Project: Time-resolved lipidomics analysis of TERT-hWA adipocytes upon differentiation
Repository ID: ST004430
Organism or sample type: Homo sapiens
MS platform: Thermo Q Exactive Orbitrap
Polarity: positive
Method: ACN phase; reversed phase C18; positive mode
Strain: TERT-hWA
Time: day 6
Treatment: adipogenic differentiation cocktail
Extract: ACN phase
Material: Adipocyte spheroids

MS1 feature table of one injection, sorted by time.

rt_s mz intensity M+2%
127 468.3090 8.8e4 -
127 331.2264 6.5e4 -
127 766.5319 6.4e4 -
127 335.2791 3.5e4 -
127 394.2589 2.8e4 -
127 340.2120 2.8e4 -
127 386.3269 2.1e4 -
127 500.7871 1.8e4 -
129 305.2689 1.4e5 -
129 722.5059 1.3e5 -
129 371.1630 8.2e4 -
129 480.3536 7.4e4 -
129 309.2834 5.4e4 -
129 346.8804 4.3e4 -
129 340.2848 3.5e4 -
129 439.1507 3.2e4 -
129 558.4027 3.1e4 -
129 283.8902 2.3e4 -
129 294.1701 2.3e4 -
129 304.1758 2.2e4 -
129 616.8165 1.7e4 -
132 401.2326 1.4e5 -
132 383.2219 1.3e5 -
132 390.2854 1.3e5 -
132 418.2592 1.2e5 -
132 367.2094 9.5e4 -
132 362.2538 7.2e4 -
132 514.8778 2.5e4 -
132 306.1914 1.9e4 -
135 329.2112 1.5e5 -
135 411.0941 1.3e5 -
135 258.2794 1.1e5 -
135 466.3744 5.6e4 -
135 253.2162 5.4e4 -
135 391.1079 4.6e4 -
135 492.3646 3.5e4 -
135 323.2213 3.0e4 -
135 293.1740 2.9e4 -
135 580.4164 2.9e4 -
135 550.8440 2.9e4 -
135 374.2902 2.8e4 -
135 388.2547 2.6e4 -
135 388.3424 2.2e4 -
135 572.7723 1.7e4 -
137 422.3480 1.3e5 -
137 261.2427 1.2e5 -
137 262.8882 9.8e4 -
137 278.2693 7.8e4 -
137 310.8510 3.6e4 -
137 307.3038 3.2e4 -
137 294.8785 3.2e4 -
137 430.8542 2.4e4 -
137 271.1905 2.3e4 -
137 338.2690 1.9e4 -
140 376.2849 1.5e5 -
140 808.5421 9.8e4 -
140 452.2781 9.0e4 -
140 526.2940 6.4e4 -
140 313.2158 6.2e4 -
140 542.4270 4.8e4 -
143 378.3217 1.3e5 -
143 507.3696 9.4e4 -
143 350.2905 6.8e4 -
143 420.2599 6.4e4 -
143 536.3904 2.9e4 -
143 266.1966 1.6e4 -
145 485.3565 1.4e5 -
145 764.5162 1.1e5 -
145 498.4005 4.4e4 -
145 258.2431 3.8e4 -
145 394.2962 3.3e4 -
145 350.2543 2.1e4 -
145 360.2382 2.1e4 -
148 463.3433 1.5e5 -
148 284.8701 1.2e5 -
148 429.3191 7.4e4 -
148 530.4056 6.2e4 -
148 454.3746 4.4e4 -
148 414.8683 4.0e4 -
148 334.2953 3.7e4 -
148 426.8017 2.3e4 -
148 260.1496 2.1e4 -
148 272.9448 2.0e4 -
151 418.2955 8.2e4 -
151 584.4377 7.6e4 -
151 412.3063 5.1e4 -
151 358.3682 4.1e4 -
151 470.3510 4.0e4 -
153 820.6001 1.3e5 -
153 356.3890 7.1e4 -
153 342.3005 6.6e4 -
153 520.3407 5.1e4 -
153 336.2903 5.0e4 -
153 410.3482 4.5e4 -
153 448.3383 3.7e4 -
153 273.2224 3.7e4 -
153 436.7976 2.8e4 -
153 324.2898 2.7e4 -
153 350.3062 2.6e4 -
153 293.2477 2.1e4 -
153 292.2122 2.0e4 -
153 424.7667 1.7e4 -
156 376.3425 9.7e4 -
156 540.4116 9.6e4 -
156 341.2666 6.6e4 -
156 368.2798 6.5e4 -
156 397.2942 5.9e4 -
156 340.2485 5.7e4 -
156 309.2041 5.6e4 -
159 528.3095 1.2e5 -
159 294.8659 7.3e4 -
159 366.3219 2.8e4 -
159 311.2207 2.6e4 -
159 306.2643 2.4e4 -
159 504.7841 2.2e4 -
159 408.7811 2.1e4 -
161 496.3851 1.3e5 -
161 380.2799 9.3e4 -
161 298.2455 2.2e4 -
164 354.3006 1.5e5 -
164 331.2244 1.5e5 -
164 352.2483 5.5e4 -
164 746.5630 3.9e4 -
164 446.8265 3.3e4 -
164 317.8857 2.8e4 -
164 307.1902 2.8e4 -
164 514.8144 2.5e4 -
164 306.1915 2.0e4 -
164 271.2269 1.8e4 -
167 304.8946 1.3e5 -
167 356.9097 7.0e4 -
167 276.2618 2.5e4 -
167 326.2542 2.0e4 -
169 450.3218 9.8e4 -
169 515.3844 6.3e4 -
169 298.3471 4.8e4 -
169 516.3893 4.6e4 -
169 453.3411 3.6e4 -
169 311.1468 2.1e4 -
169 500.7865 2.0e4 -
169 266.1967 1.8e4 -
172 508.3422 5.1e4 -
172 472.3641 3.7e4 -
172 790.5892 2.8e4 -
172 430.2653 2.7e4 -
172 360.2092 1.9e4 -
172 283.1755 1.9e4 -
175 418.3532 5.2e4 -
175 436.3639 4.0e4 -
175 498.8275 3.9e4 -
175 395.2772 3.7e4 -
175 428.3377 3.3e4 -
175 290.1349 2.3e4 -
175 538.8003 2.3e4 -
175 554.7860 2.2e4 -
175 332.2433 2.1e4 -
177 440.8697 8.8e4 -
177 619.4455 8.4e4 -
177 378.3005 5.6e4 -
177 380.1989 3.9e4 -
177 385.1541 3.6e4 -
177 364.1756 2.9e4 -
177 252.0503 2.6e4 -
177 394.2593 2.2e4 -
180 702.5370 5.6e4 -
180 422.3479 3.5e4 -
180 400.3426 3.2e4 -
180 349.2365 2.0e4 -
183 372.8821 9.6e4 -
183 648.4242 8.6e4 -
183 378.8386 3.7e4 -
183 432.7986 3.3e4 -
183 350.2908 2.3e4 -
183 294.1917 2.0e4 -
183 684.8034 2.0e4 -
185 430.3168 1.3e5 -
185 399.3586 1.2e5 -
185 306.8519 1.1e5 -
185 402.2856 8.8e4 -
185 392.3372 5.3e4 -
185 659.5139 3.5e4 -
185 280.2484 2.4e4 -
185 271.1154 2.4e4 -
185 634.8014 2.3e4 -
185 387.1552 2.1e4 -
188 615.4875 5.5e4 -
188 428.3740 3.7e4 -
188 293.1730 2.6e4 -
188 400.1680 2.6e4 -
191 501.2643 7.4e4 -
191 401.2325 6.4e4 -
191 652.4189 4.5e4 -
191 342.3370 2.0e4 -
191 573.8490 2.0e4 -
191 267.1207 1.9e4 -
193 376.1907 1.0e5 -
193 360.3625 6.7e4 -
193 416.3739 2.9e4 -
193 366.2640 2.8e4 -
193 496.8267 2.6e4 -
